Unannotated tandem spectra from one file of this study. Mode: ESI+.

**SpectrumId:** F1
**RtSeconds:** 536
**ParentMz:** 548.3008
"m/z","intensidade"
"50.9673","15"
"88.0346","16"
"176.1779","20"
"214.9114","100"
"238.8263","20"
"293.0437","28"
"301.0688","16"
END
